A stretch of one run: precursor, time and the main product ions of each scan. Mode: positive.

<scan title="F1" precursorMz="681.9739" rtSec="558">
<mzs>680.3995 679.4014 662.6170 457.2807 401.2161 366.1328 365.1328 345.1533 337.1009 327.1425 289.0913 271.0804 261.2206 253.0691 215.0193 203.1245 197.0026 175.1324</mzs>
<intensities>437 1000 74 101 234 154 626 268 230 170 80 124 92 86 86 211 98 110</intensities>
</scan>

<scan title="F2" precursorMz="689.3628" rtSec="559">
<mzs>687.4890 687.4302 685.9589 633.2997 563.3811 498.2668 497.2740 480.2607 479.2591 423.1990 365.1846 353.2275 289.0924 215.0190 184.0730 169.0681 169.0142 149.1353</mzs>
<intensities>1000 534 156 357 166 288 767 196 826 226 221 187 154 388 317 145 153 251</intensities>
</scan>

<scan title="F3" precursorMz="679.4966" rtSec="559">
<mzs>677.3899 676.4943 662.6096 509.4083 401.2409 366.1400 365.1329 337.1035 331.2064 315.2885 261.1696 233.1784 229.1395 203.1235 184.0729 177.1095 157.1269 87.0434</mzs>
<intensities>293 105 111 104 97 220 1000 366 110 106 173 190 95 119 159 106 165 100</intensities>
</scan>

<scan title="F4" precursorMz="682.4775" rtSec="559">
<mzs>680.4103 679.4027 662.6125 563.3706 509.4005 457.2762 401.2142 365.1349 337.1007 289.0880 271.0802 243.0891 233.1679 215.0193 203.1261 200.1270 197.0036 175.1317</mzs>
<intensities>466 997 166 165 225 426 455 1000 468 290 351 196 166 313 305 203 170 377</intensities>
</scan>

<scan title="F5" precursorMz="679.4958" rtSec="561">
<mzs>677.3814 676.4946 662.5969 621.4188 509.4000 366.1363 365.1355 337.1051 327.1995 293.2101 277.2070 271.2027 233.1732 203.1263 175.1298 157.1182 133.0837 117.0864</mzs>
<intensities>381 120 147 148 133 377 1000 608 220 126 167 122 180 149 212 134 117 130</intensities>
</scan>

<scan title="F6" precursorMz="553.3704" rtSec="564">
<mzs>553.3715 551.3768 550.4208 477.2649 413.2979 399.3015 378.3364 355.0822 351.1504 295.1503 293.2185 287.1268 261.1431 249.1879 193.0759 189.1237 167.1046 139.1083</mzs>
<intensities>1000 205 112 86 119 145 88 104 98 120 141 84 102 87 87 84 85 117</intensities>
</scan>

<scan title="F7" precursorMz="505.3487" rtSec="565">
<mzs>505.3456 503.3605 483.3683 441.3782 310.2778 309.2797 269.1351 199.1365 191.1804 191.1040 191.0116 181.1290 161.1335 140.1132 139.1128 137.0940 133.0869 95.0886</mzs>
<intensities>1000 114 59 66 77 314 63 78 67 62 73 72 96 96 85 83 89 56</intensities>
</scan>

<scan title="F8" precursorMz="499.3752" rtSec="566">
<mzs>499.3727 497.3531 496.5140 481.3514 466.3706 343.2302 303.1936 285.1850 269.1818 209.1142 192.1387 192.1072 191.1103 177.0917 167.1018 149.0954 134.0956 133.1080</mzs>
<intensities>1000 98 74 78 89 69 70 76 79 138 68 100 85 78 116 163 78 70</intensities>
</scan>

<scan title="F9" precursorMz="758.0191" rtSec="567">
<mzs>758.0143 755.5545 755.4243 722.5554 621.4175 576.4955 563.3746 560.5101 447.2894 389.2440 255.1569 251.1753 226.9470 215.1474 184.0731 175.1322 157.1222 117.0915</mzs>
<intensities>517 216 166 151 166 101 97 224 160 124 119 101 145 102 1000 271 213 150</intensities>
</scan>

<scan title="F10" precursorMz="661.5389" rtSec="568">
<mzs>659.4731 659.3831 631.4444 462.3705 461.3570 433.3267 369.1639 318.1796 313.2823 253.0693 245.0453 219.1699 187.0418 160.0792 149.1343 145.1027 85.0677 79.0143</mzs>
<intensities>1000 48 46 62 128 52 51 43 48 44 61 48 42 49 49 39 54 44</intensities>
</scan>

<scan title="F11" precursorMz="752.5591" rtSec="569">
<mzs>737.5053 679.4587 621.4046 563.3785 483.3506 465.3393 425.3053 407.2969 389.2519 349.2598 291.2176 233.1724 215.1438 175.1314 157.1194 117.0902 108.0832 99.0749</mzs>
<intensities>282 251 238 269 270 236 258 406 454 373 372 1000 290 549 292 800 213 211</intensities>
</scan>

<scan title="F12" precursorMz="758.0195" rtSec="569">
<mzs>758.0187 755.5476 738.5079 679.4578 621.4182 563.3682 560.4976 505.3314 447.2963 389.2483 244.1631 233.1725 215.1402 206.1373 186.1217 184.0737 175.1316 117.0905</mzs>
<intensities>1000 318 113 154 245 346 169 192 272 224 163 201 113 152 359 917 301 127</intensities>
</scan>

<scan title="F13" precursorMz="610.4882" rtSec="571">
<mzs>608.4183 607.4574 607.3875 575.3506 423.3651 408.1951 407.3644 355.3167 336.2198 335.2189 312.2991 311.2917 256.1231 233.2268 215.1261 183.1380 169.0976 151.1146</mzs>
<intensities>105 112 68 85 90 74 83 75 81 106 219 1000 78 72 69 71 101 135</intensities>
</scan>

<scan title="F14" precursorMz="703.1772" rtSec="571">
<mzs>701.5047 701.4433 679.4666 622.4243 561.5188 505.3302 465.3434 447.2908 438.7802 389.2528 365.2628 339.2870 234.1801 233.1740 184.0744 175.1293 157.1241 117.0895</mzs>
<intensities>233 275 183 234 225 195 177 433 184 387 271 1000 273 574 199 366 265 373</intensities>
</scan>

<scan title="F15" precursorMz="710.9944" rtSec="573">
<mzs>709.4014 708.4741 708.4027 708.1638 707.3960 651.3406 650.4313 399.3170 371.2385 365.1379 342.9118 291.2244 256.1578 229.1488 222.1499 203.1263 157.1211 117.0918</mzs>
<intensities>461 76 1000 65 907 57 52 75 49 98 53 52 50 87 52 146 95 67</intensities>
</scan>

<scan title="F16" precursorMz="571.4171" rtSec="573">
<mzs>571.4124 569.4213 568.4288 517.3766 399.2415 374.1394 373.2262 349.2664 337.1035 327.3092 298.1339 273.1550 270.2848 267.1268 217.1021 211.1320 165.1688 133.1010</mzs>
<intensities>1000 75 81 72 74 75 76 71 77 74 72 106 85 90 109 92 86 95</intensities>
</scan>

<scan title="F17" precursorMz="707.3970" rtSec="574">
<mzs>707.3966 705.3826 652.3299 651.3358 607.3416 605.3439 595.2697 578.2646 577.2621 505.2759 366.1359 365.1333 333.0368 315.0297 313.0108 296.0129 295.0095 248.9980</mzs>
<intensities>1000 44 67 137 14 16 31 18 59 23 18 61 18 19 16 20 28 24</intensities>
</scan>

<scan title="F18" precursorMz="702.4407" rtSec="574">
<mzs>702.4482 505.3336 481.2017 426.1469 425.1420 370.0803 369.0798 314.0226 313.0172 296.0114 295.0073 276.9969 267.0120 251.0143 249.0031 239.0177 223.0234 175.1322</mzs>
<intensities>59 40 45 49 109 55 281 129 794 131 1000 104 131 41 142 34 190 56</intensities>
</scan>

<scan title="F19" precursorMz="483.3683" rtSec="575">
<mzs>483.3634 481.3554 449.4101 445.3788 421.1050 329.1665 313.2744 311.2881 301.2077 291.2669 277.1753 265.1985 263.1562 255.1698 210.1131 191.1768 167.0721 123.0785</mzs>
<intensities>1000 71 63 60 74 74 52 52 55 66 50 77 89 57 49 60 66 60</intensities>
</scan>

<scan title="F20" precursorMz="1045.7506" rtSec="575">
<mzs>1045.7482 1043.7769 1043.2745 1042.7660 732.5301 621.4148 407.2997 405.2913 389.2604 328.7483 299.7320 291.2128 273.1839 233.1724 215.1611 175.1312 159.1379 117.0899</mzs>
<intensities>1000 386 705 469 132 85 87 88 83 165 105 140 240 203 185 284 147 194</intensities>
</scan>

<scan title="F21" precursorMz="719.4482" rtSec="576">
<mzs>717.4795 667.3310 525.2736 423.1993 367.1348 367.0629 337.1045 323.1469 311.0766 311.0011 301.0126 295.1518 293.0654 283.0064 264.9979 239.0218 237.0062 184.0739</mzs>
<intensities>295 825 353 1000 893 446 635 353 445 372 360 341 419 557 485 294 451 380</intensities>
</scan>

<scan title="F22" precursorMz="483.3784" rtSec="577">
<mzs>483.3763 481.4678 481.3737 426.3609 415.3069 399.2726 289.1998 279.2393 278.1831 209.1136 197.1152 181.1178 168.1034 163.1132 155.0835 153.0894 136.1063 115.0513</mzs>
<intensities>1000 27 101 28 38 33 34 28 32 38 30 30 37 31 27 33 43 34</intensities>
</scan>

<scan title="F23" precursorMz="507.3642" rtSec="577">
<mzs>507.3655 504.3692 503.0241 397.2539 364.3484 355.2769 353.3179 283.0987 269.2202 251.1029 249.1548 229.1431 227.1288 191.1766 181.1246 157.1257 141.0963 139.1106</mzs>
<intensities>1000 61 71 73 95 83 68 103 61 61 61 69 57 60 71 79 101 155</intensities>
</scan>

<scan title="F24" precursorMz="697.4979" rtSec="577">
<mzs>695.5319 695.4883 695.3976 694.4713 694.4094 680.4701 661.4528 563.3792 509.3831 415.2401 399.2394 397.2166 369.3321 313.1082 233.1725 215.1605 175.1324 133.0852</mzs>
<intensities>38 56 1000 35 35 37 30 38 29 40 32 45 33 28 59 72 101 55</intensities>
</scan>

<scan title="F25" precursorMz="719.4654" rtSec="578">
<mzs>719.4734 717.5457 667.3222 526.2641 525.2620 451.2000 445.1647 413.1453 367.1365 333.0351 329.0152 321.0604 311.0751 293.0661 264.9991 255.0113 237.0042 184.0713</mzs>
<intensities>1000 372 361 427 629 474 403 359 820 686 438 444 369 467 601 410 618 870</intensities>
</scan>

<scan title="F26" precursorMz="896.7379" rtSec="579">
<mzs>896.7440 894.6690 894.5611 893.6517 563.3942 483.3774 465.3708 449.3251 371.2325 315.2935 284.2652 283.2609 271.2585 214.1281 209.1465 146.9801 99.0814 85.1171</mzs>
<intensities>737 90 121 153 83 100 83 82 102 107 119 1000 124 110 80 80 98 95</intensities>
</scan>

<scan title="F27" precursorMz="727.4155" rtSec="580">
<mzs>727.4131 725.5453 725.4735 725.4014 724.9629 724.4655 724.3807 723.4932 723.3967 671.3563 668.3456 661.5279 461.2466 425.1475 369.0812 337.2671 313.0307 295.0040</mzs>
<intensities>1000 111 106 263 44 54 211 50 80 126 43 55 44 80 44 49 60 76</intensities>
</scan>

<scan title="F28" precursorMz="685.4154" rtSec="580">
<mzs>685.4224 683.5110 427.1599 379.1285 371.0925 351.0681 315.0352 313.0207 298.0273 297.0231 295.0035 269.0265 267.0131 251.0136 249.0080 225.0369 207.0316 184.0762</mzs>
<intensities>78 67 66 54 140 56 602 126 64 1000 243 102 58 47 64 166 75 47</intensities>
</scan>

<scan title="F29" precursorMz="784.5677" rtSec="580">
<mzs>784.5740 782.6375 782.5673 782.5082 781.5131 781.4603 737.4951 505.3351 465.3430 447.3104 291.2174 273.1843 233.1756 215.1713 215.1424 186.1181 184.0725 175.1333</mzs>
<intensities>341 162 1000 212 186 145 168 131 206 187 255 130 291 137 202 134 598 234</intensities>
</scan>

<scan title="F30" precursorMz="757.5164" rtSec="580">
<mzs>757.5138 755.8514 755.5643 755.4924 754.5276 739.5677 619.4073 577.5118 576.4981 561.5104 560.4949 445.2801 243.1536 241.1436 184.0731 178.1131 175.1302 115.0795</mzs>
<intensities>506 112 479 145 227 166 107 105 209 114 101 151 105 112 1000 102 202 108</intensities>
</scan>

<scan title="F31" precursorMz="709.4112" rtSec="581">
<mzs>709.4101 707.4893 707.3950 706.8180 706.4802 706.1549 655.3565 654.3471 653.3486 652.3428 651.3367 597.2787 579.2787 577.2615 365.1348 316.0378 298.0253 297.0244</mzs>
<intensities>1000 17 334 17 16 13 13 28 96 20 45 16 45 13 24 12 12 24</intensities>
</scan>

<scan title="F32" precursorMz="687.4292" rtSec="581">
<mzs>687.4243 371.0968 315.0323 313.0175 301.0183 298.0248 297.0226 295.0108 279.0091 269.0288 251.0206 249.0066 229.0337 226.0401 225.0387 211.0253 207.0267 179.0343</mzs>
<intensities>97 83 743 67 178 205 1000 76 96 158 107 66 81 65 343 111 76 118</intensities>
</scan>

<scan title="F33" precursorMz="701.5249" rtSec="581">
<mzs>613.3595 557.2922 509.2662 483.2195 481.2116 428.1602 427.1581 425.1419 372.0993 371.0938 369.0810 315.0335 313.0175 297.0224 295.0066 233.1731 175.1322 117.0893</mzs>
<intensities>333 118 154 428 149 148 667 364 124 513 292 1000 236 290 175 212 143 130</intensities>
</scan>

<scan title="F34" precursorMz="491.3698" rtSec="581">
<mzs>491.3730 361.1884 305.1192 247.1654 241.1929 239.1430 236.1336 235.1304 227.1097 217.1237 185.1469 159.0837 154.1277 143.0985 137.0565 133.0876 129.1056 95.0858</mzs>
<intensities>210 70 70 106 62 70 296 1000 85 77 54 69 109 78 76 73 77 110</intensities>
</scan>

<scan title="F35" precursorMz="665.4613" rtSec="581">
<mzs>665.4664 663.4858 663.4152 662.5386 662.4600 636.9212 621.4154 600.4221 599.4272 505.3608 477.3496 379.2592 365.1309 355.2510 269.2397 267.1156 159.1179 107.0520</mzs>
<intensities>470 657 342 294 198 97 101 196 1000 188 136 114 321 96 101 107 99 120</intensities>
</scan>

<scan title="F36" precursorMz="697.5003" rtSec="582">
<mzs>695.5043 695.3957 662.4781 661.4614 564.3766 491.3767 483.3450 399.2365 379.3597 369.0877 323.1442 291.2208 233.1728 227.1246 176.1360 175.1286 123.0825 117.0904</mzs>
<intensities>93 1000 84 81 80 75 59 161 65 66 75 59 130 118 72 237 64 96</intensities>
</scan>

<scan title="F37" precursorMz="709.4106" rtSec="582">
<mzs>709.4117 707.3964 706.1385 655.3548 654.3546 653.3490 652.3399 651.3310 607.3381 580.2831 579.2778 577.2648 523.2033 365.1320 337.1050 315.0338 298.0239 297.0210</mzs>
<intensities>1000 321 9 11 34 81 19 54 13 9 39 16 12 18 25 12 16 16</intensities>
</scan>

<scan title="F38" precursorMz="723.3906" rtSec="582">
<mzs>723.3906 721.4863 721.4070 668.3862 668.3342 667.3271 631.3609 612.2659 611.2664 599.4268 555.1992 537.1978 465.2105 424.1955 413.2618 337.1052 333.0316 315.0234</mzs>
<intensities>1000 21 34 11 50 159 11 11 30 19 11 13 10 22 16 31 25 11</intensities>
</scan>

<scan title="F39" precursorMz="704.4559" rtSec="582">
<mzs>651.3340 427.1566 371.0949 369.0822 353.0844 337.1053 323.0726 316.0382 315.0331 313.0182 298.0270 297.0225 295.0069 267.0121 251.0189 249.0022 225.0410 223.0221</mzs>
<intensities>78 194 203 74 67 89 66 102 998 162 138 1000 199 134 104 75 152 67</intensities>
</scan>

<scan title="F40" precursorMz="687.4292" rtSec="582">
<mzs>687.4209 685.5007 427.1598 371.0904 325.0840 315.0321 301.0161 297.0236 295.0029 283.0080 267.0115 251.0156 249.0042 225.0372 223.0221 221.0103 184.0717 117.0915</mzs>
<intensities>110 72 134 86 56 426 85 1000 105 56 61 122 76 99 118 106 72 55</intensities>
</scan>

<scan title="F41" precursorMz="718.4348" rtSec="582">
<mzs>525.2676 497.2770 424.2012 423.1992 397.2189 367.1378 349.1273 339.0669 325.1913 324.1506 323.1478 311.0772 311.0033 295.1528 267.0905 255.0126 239.0896 236.9999</mzs>
<intensities>238 286 149 1000 185 275 174 122 119 127 380 159 148 206 172 136 284 96</intensities>
</scan>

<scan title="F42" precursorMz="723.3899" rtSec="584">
<mzs>723.3917 721.5032 721.4070 720.4048 668.3167 667.3296 622.3254 621.3148 611.2627 599.4223 593.3253 593.2659 425.2026 413.2648 361.1058 343.0866 337.1020 333.0414</mzs>
<intensities>1000 18 65 22 45 154 23 41 64 26 19 30 20 90 20 18 192 53</intensities>
</scan>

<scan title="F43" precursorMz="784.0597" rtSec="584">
<mzs>784.0608 679.4549 621.4154 563.3710 447.2944 413.2607 407.3012 393.2969 291.2167 273.1859 244.1654 233.1724 186.1221 184.0729 175.1313 157.1221 117.0901 115.0760</mzs>
<intensities>224 187 178 237 187 381 227 1000 260 271 180 469 380 208 587 311 326 183</intensities>
</scan>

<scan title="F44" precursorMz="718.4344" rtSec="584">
<mzs>497.2708 424.2001 423.1972 395.1398 367.1388 339.0721 329.0107 325.1973 323.1428 319.0796 311.0780 311.0031 295.1524 293.0659 267.0867 264.9996 255.0120 237.0009</mzs>
<intensities>201 236 1000 198 478 212 236 271 606 208 280 342 310 201 435 190 256 335</intensities>
</scan>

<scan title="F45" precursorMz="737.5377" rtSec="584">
<mzs>735.5700 735.4948 735.4320 734.4974 599.4097 453.3008 414.2669 413.2629 398.3857 397.3749 365.1349 337.1037 279.1776 261.1669 229.1480 204.1333 157.1188 117.0890</mzs>
<intensities>86 158 408 96 137 81 324 1000 107 152 216 94 83 109 89 99 186 125</intensities>
</scan>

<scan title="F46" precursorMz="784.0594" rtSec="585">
<mzs>784.0566 781.5835 621.4105 563.3679 505.3304 447.2894 393.2941 389.2517 349.2544 291.2146 244.1659 233.1738 215.1420 186.1235 184.0734 175.1309 117.0916 115.0745</mzs>
<intensities>571 335 341 289 419 419 391 542 394 670 305 1000 346 826 400 984 629 289</intensities>
</scan>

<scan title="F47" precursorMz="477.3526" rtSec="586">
<mzs>477.3516 409.3830 382.3706 301.2422 275.1674 193.0835 187.1493 185.1420 177.1234 175.1511 172.1183 151.1439 151.0747 133.1017 127.1090 121.1014 120.0877 91.0835</mzs>
<intensities>1000 36 41 54 36 46 40 59 50 42 41 40 48 35 40 38 57 38</intensities>
</scan>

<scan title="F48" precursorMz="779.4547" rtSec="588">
<mzs>779.4581 777.5225 705.3867 679.4606 621.4175 563.3768 505.3349 483.3492 465.3365 425.3087 389.2480 291.2151 233.1735 175.1320 157.1229 117.0916 115.0723 97.0642</mzs>
<intensities>1000 64 83 74 77 102 108 127 64 110 65 87 306 346 87 255 145 63</intensities>
</scan>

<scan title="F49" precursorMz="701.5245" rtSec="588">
<mzs>613.3483 557.2970 505.3352 483.2219 447.2979 427.1591 389.2522 371.0966 315.0332 297.0230 291.2149 244.1651 233.1753 215.1436 175.1317 157.1244 117.0896 115.0747</mzs>
<intensities>349 199 224 432 233 786 223 627 1000 532 293 174 633 220 255 272 237 231</intensities>
</scan>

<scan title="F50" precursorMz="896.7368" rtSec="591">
<mzs>896.7437 893.6335 600.5066 591.4663 584.4229 484.3723 483.3867 477.3443 451.2367 284.2703 283.2598 257.1350 241.2070 241.1424 180.9880 177.1141 133.0839 113.1321</mzs>
<intensities>303 92 72 67 66 100 88 77 76 107 1000 68 71 76 77 81 65 74</intensities>
</scan>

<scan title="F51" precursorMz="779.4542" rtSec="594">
<mzs>779.4529 777.5475 777.4407 776.4664 723.4853 679.3873 599.4954 503.3166 387.2351 337.0993 321.2433 233.1726 175.1323 146.9834 133.0879 117.0921 115.0755 99.0784</mzs>
<intensities>1000 45 70 46 71 41 48 41 46 42 47 64 247 55 47 87 75 44</intensities>
</scan>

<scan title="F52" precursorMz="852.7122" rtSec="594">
<mzs>852.7095 850.6112 850.4468 849.6302 849.4659 833.5811 783.8160 547.4247 505.3342 371.0665 284.2667 283.2607 277.2181 251.1583 177.1112 105.0544 105.0355 89.0634</mzs>
<intensities>289 77 58 46 53 52 46 49 78 45 108 1000 91 51 66 49 44 47</intensities>
</scan>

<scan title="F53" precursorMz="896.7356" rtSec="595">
<mzs>896.7429 894.6285 894.5745 893.7119 893.6733 893.6159 893.5648 816.0931 789.4598 603.3284 437.0175 365.1268 284.2645 283.2606 283.1726 271.1013 177.1086 167.1021</mzs>
<intensities>595 131 91 83 97 117 100 83 84 93 101 83 349 1000 144 83 109 89</intensities>
</scan>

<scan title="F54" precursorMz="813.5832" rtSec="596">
<mzs>813.5839 811.5816 810.5870 796.5449 621.4160 595.2837 539.2128 465.1368 447.2964 409.0737 389.2497 353.0139 233.1757 215.1421 186.1227 175.1322 157.1272 117.0905</mzs>
<intensities>398 233 370 212 289 289 323 291 200 283 471 194 602 232 243 1000 241 760</intensities>
</scan>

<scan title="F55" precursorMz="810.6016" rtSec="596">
<mzs>808.6883 808.6157 807.5383 465.3520 447.2948 407.3037 358.2713 349.2632 291.2168 284.2619 283.2605 233.1720 215.1415 206.1377 186.1216 175.1310 157.1214 117.0888</mzs>
<intensities>1000 331 145 277 321 184 153 184 220 191 640 756 434 155 220 337 436 722</intensities>
</scan>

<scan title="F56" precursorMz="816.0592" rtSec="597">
<mzs>816.0621 814.0835 813.6393 813.0858 680.4632 679.4598 563.3789 539.2140 506.3427 505.3338 447.2925 389.2461 273.1847 244.1643 233.1723 186.1232 175.1310 157.1196</mzs>
<intensities>1000 312 785 302 185 169 197 152 164 198 293 318 251 288 173 188 284 166</intensities>
</scan>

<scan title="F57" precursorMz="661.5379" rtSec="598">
<mzs>661.5322 659.4655 644.4738 496.4398 461.3565 440.3804 439.3760 398.3812 323.1831 319.1825 307.2604 283.2609 267.1161 197.1181 183.1700 177.1143 149.0966 124.9985</mzs>
<intensities>1000 246 89 120 179 79 130 109 87 294 92 110 140 81 112 75 130 90</intensities>
</scan>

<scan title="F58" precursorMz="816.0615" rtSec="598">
<mzs>816.0620 814.0735 813.6396 813.5878 813.0748 795.5439 621.4184 505.3330 447.2896 389.2530 302.2114 273.1856 244.1643 233.1712 186.1234 175.1338 157.1217 117.0901</mzs>
<intensities>1000 173 309 431 254 168 210 307 239 220 194 201 240 220 283 248 175 360</intensities>
</scan>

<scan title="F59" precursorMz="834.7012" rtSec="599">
<mzs>834.7051 832.5795 831.6951 831.5697 735.3895 707.3907 549.4270 517.3829 491.3734 387.0134 369.0099 323.0009 315.2891 310.2791 309.2756 309.2397 265.2148 177.1196</mzs>
<intensities>587 118 132 133 162 129 120 138 267 134 502 231 221 189 1000 123 116 114</intensities>
</scan>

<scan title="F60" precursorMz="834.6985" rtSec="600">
<mzs>834.7039 832.6718 832.5618 736.3879 735.3953 549.4197 547.4108 537.2670 534.3729 519.3884 491.3671 489.3637 436.1404 370.0040 369.0082 310.2777 309.2777 175.1289</mzs>
<intensities>245 137 127 117 157 138 112 179 84 96 144 111 96 133 80 261 1000 103</intensities>
</scan>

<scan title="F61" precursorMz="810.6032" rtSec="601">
<mzs>810.6037 808.6873 621.4189 447.2942 407.3029 389.2509 349.2591 302.2060 291.2143 283.2631 273.1870 244.1640 233.1728 215.1448 186.1225 175.1322 157.1217 117.0910</mzs>
<intensities>282 361 337 286 326 338 256 398 362 263 365 431 1000 327 292 822 428 498</intensities>
</scan>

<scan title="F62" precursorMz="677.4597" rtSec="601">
<mzs>677.4568 675.4736 674.5175 674.4854 505.3516 489.3505 366.1370 365.1337 339.1096 338.0962 337.1033 283.2609 264.1308 222.1542 211.0873 179.1403 163.0765 84.0893</mzs>
<intensities>710 139 97 93 91 85 362 1000 70 77 581 117 62 64 68 78 83 70</intensities>
</scan>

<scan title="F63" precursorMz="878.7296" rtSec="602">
<mzs>878.7238 876.7108 876.5818 875.6939 875.6187 874.6249 535.3934 534.3793 533.3777 310.2813 309.2798 305.2421 291.2302 275.1967 273.2544 267.2101 193.1209 97.1038</mzs>
<intensities>644 88 113 89 135 88 123 106 267 284 1000 92 85 78 129 89 96 81</intensities>
</scan>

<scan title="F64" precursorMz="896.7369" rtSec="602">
<mzs>896.7400 894.6837 894.5648 824.5800 815.5668 784.4885 583.9241 399.2497 327.2932 285.2642 284.2655 283.2608 283.2303 267.2106 189.0862 180.9876 143.1068 123.0796</mzs>
<intensities>232 98 153 73 185 63 97 67 97 100 155 1000 62 69 71 63 72 71</intensities>
</scan>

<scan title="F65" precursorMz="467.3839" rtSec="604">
<mzs>467.3820 465.3677 287.1985 284.8065 215.1788 195.1206 184.1208 180.9892 165.0933 163.0717 149.0881 105.0921 105.0678</mzs>
<intensities>1000 142 50 43 54 47 56 108 59 47 48 73 77</intensities>
</scan>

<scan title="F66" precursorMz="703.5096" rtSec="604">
<mzs>701.4969 701.4512 679.4644 563.3746 505.3349 483.3563 456.8227 447.2895 415.2356 389.2416 365.1334 339.2904 331.2087 234.1762 233.1746 175.1341 157.1220 117.0917</mzs>
<intensities>920 869 584 844 594 500 423 558 418 704 1000 979 504 412 869 509 545 565</intensities>
</scan>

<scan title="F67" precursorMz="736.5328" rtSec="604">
<mzs>736.5386 734.5372 733.4921 689.5311 671.5031 441.3124 411.3572 327.1990 305.2503 293.2071 251.1707 195.1008 184.0647 165.1654 147.1180 143.1057 113.1251 93.0707</mzs>
<intensities>1000 92 87 82 106 69 89 77 81 104 75 71 93 69 69 72 83 73</intensities>
</scan>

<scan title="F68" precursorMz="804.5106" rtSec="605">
<mzs>801.5568 736.5356 527.2111 471.1447 415.0880 397.0808 365.1334 359.0208 342.0201 341.0117 313.0131 295.0066 283.2612 269.0255 233.1733 175.1313 157.1213 117.0896</mzs>
<intensities>103 108 235 292 190 148 116 344 126 1000 102 136 350 218 117 136 176 85</intensities>
</scan>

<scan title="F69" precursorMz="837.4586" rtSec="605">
<mzs>837.4597 835.7043 835.6028 835.5322 835.4768 834.7090 781.4038 538.2618 365.1306 311.2794 310.2805 309.2774 292.2351 291.2276 283.2631 183.2095 157.1223 87.0428</mzs>
<intensities>1000 72 31 68 219 126 38 28 36 28 136 388 31 40 37 31 33 37</intensities>
</scan>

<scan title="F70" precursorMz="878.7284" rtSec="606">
<mzs>878.7239 876.6296 876.5773 809.5921 808.5906 470.3701 469.3598 453.3650 452.3553 451.3510 335.2902 310.2825 309.2775 291.2218 242.8550 175.1298 133.0821 117.0900</mzs>
<intensities>242 72 55 60 59 85 378 72 150 671 57 298 1000 67 51 73 56 65</intensities>
</scan>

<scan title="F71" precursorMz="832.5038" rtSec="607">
<mzs>829.6299 713.4065 640.3395 639.3364 538.2744 537.2699 489.3886 482.2077 481.2003 453.1341 435.2046 425.1419 409.2148 379.0818 367.0222 323.0092 309.2756 295.0061</mzs>
<intensities>104 118 298 685 283 725 114 119 245 144 94 118 99 107 123 114 1000 116</intensities>
</scan>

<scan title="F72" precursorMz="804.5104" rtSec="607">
<mzs>801.0453 800.5321 635.4506 563.3725 489.3922 471.1625 447.2908 411.0887 397.0755 365.1339 359.0208 355.0295 341.0121 313.0190 284.2673 283.2615 269.0288 133.0853</mzs>
<intensities>280 153 109 147 120 132 156 164 129 218 145 256 241 149 118 1000 116 148</intensities>
</scan>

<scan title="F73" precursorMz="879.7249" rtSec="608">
<mzs>877.7009 877.5895 823.5181 810.5988 808.5906 801.0507 470.3734 469.3638 452.3554 451.3506 438.3130 365.1423 310.2816 309.2795 283.1696 266.1944 235.1721 177.1127</mzs>
<intensities>72 105 80 64 69 77 104 363 219 490 69 71 338 1000 74 63 68 67</intensities>
</scan>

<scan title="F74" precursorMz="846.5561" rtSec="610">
<mzs>844.5768 843.5793 727.4207 712.9586 653.3525 541.2253 485.1612 467.1593 433.3200 412.0914 411.0876 373.0381 356.0251 355.0291 337.0180 309.0186 271.1489 141.0918</mzs>
<intensities>403 82 119 57 58 319 214 127 59 76 297 98 122 1000 93 70 88 62</intensities>
</scan>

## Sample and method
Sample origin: Homo sapiens
MS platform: maXis
Study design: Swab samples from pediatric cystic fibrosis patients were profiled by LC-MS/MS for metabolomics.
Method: maXis LC-MS/MS
Clinical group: pediatric cystic fibrosis
Dataset: Pediatric CF samples
